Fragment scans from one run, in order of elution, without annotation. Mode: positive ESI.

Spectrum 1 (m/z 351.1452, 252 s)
116.9840 5
131.0001 23
140.9840 14
142.9998 13
153.9914 4
154.9996 14
157.0151 13
166.9994 11
169.0151 18
170.9946 11
174.9894 48
177.0203 11
181.0152 11
182.9949 5
183.0305 7
185.0104 21
189.0052 48
191.0349 5
193.0152 5
199.0254 18
203.0213 24
211.0250 5
257.1888 12
263.0555 5
331.1216 5
333.1355 100
333.1734 12
351.1471 32

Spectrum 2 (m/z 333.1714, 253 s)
56.9653 10
95.0851 2
110.9747 3
128.9847 5
263.0928 7
315.1610 54
315.1964 3
331.1556 4
333.1693 100

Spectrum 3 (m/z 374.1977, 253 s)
56.9655 6
315.1612 51
333.1716 100
351.1826 40

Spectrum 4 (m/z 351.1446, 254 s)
130.9997 21
140.9837 15
153.9913 5
154.9993 5
166.9987 9
169.0152 10
170.9942 10
174.9890 29
177.0199 11
183.0312 4
185.0096 15
189.0047 39
191.0357 5
197.0103 4
199.0258 10
203.0205 20
205.0512 5
207.0986 4
215.0195 6
223.0255 4
233.0821 5
333.1347 100
333.1727 11
351.1457 18

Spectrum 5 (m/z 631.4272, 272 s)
317.1796 37
335.1904 100
353.2007 18
595.4053 19
613.4123 6

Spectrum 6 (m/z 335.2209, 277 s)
55.0552 7
57.0344 8
67.0553 2
79.0552 2
81.0707 10
83.0500 2
83.0864 3
93.0706 9
97.1020 14
105.0713 2
107.0497 2
107.0862 14
109.1017 2
119.0866 2
125.0968 26
133.1017 2
135.0803 11
159.0807 3
185.7788 2
206.1282 8
217.1441 25
233.1520 2
247.1314 15
271.1697 8
277.9881 2
289.1816 27
317.2130 7
335.2204 100

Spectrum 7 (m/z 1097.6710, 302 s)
85.0051 3
93.9347 4
381.3123 11
381.3586 13
382.4077 4
400.0396 4
484.9814 4
524.5032 4
912.8471 4
1097.6670 100

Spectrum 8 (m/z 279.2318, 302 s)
55.0188 23
55.0551 19
57.0706 16
67.0551 90
69.0708 71
71.0862 14
79.0550 25
81.0706 100
83.0496 10
83.0862 35
91.0546 11
93.0704 36
95.0861 93
107.0859 30
109.1015 44
111.0806 13
121.1013 36
123.1169 19
133.1012 12
135.1168 24
137.1325 16
147.1164 10
149.0235 46
149.1329 13
153.1274 43
243.2119 10
261.2215 23
279.2308 76

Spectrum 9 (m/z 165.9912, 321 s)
63.9892 4
73.9258 5
107.0496 5
115.9645 29
116.9723 18
124.0873 100
133.9747 8
141.9792 5
142.9670 35

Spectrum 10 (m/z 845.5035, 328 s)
69.0706 3
301.0886 5
305.2016 4
314.7083 3
381.3294 11
381.3710 9
486.3361 4
535.2822 5
649.3439 5
719.3956 5
759.4269 20
799.4597 14
827.4839 14
845.4994 100

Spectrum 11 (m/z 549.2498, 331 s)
51.9534 1
60.0035 1
236.9299 1
381.2964 2
381.3371 4
381.3803 2
406.2144 2
419.1839 2
420.2328 2
421.2378 11
426.0741 1
433.2014 11
461.1974 6
493.2611 6
521.2543 16
521.4334 1
549.2491 100

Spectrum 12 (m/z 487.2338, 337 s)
93.0705 1
142.9392 11
319.2212 1
363.2486 1
367.2826 3
383.2802 1
391.2175 4
395.3974 1
407.2767 1
409.2282 1
487.2336 100

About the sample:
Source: Berberis julianae
MS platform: Q Exactive
Method: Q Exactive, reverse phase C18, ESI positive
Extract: ethyl acetate (100%)
Material: leaves
Project: sdiv ecometabolomics toydataset
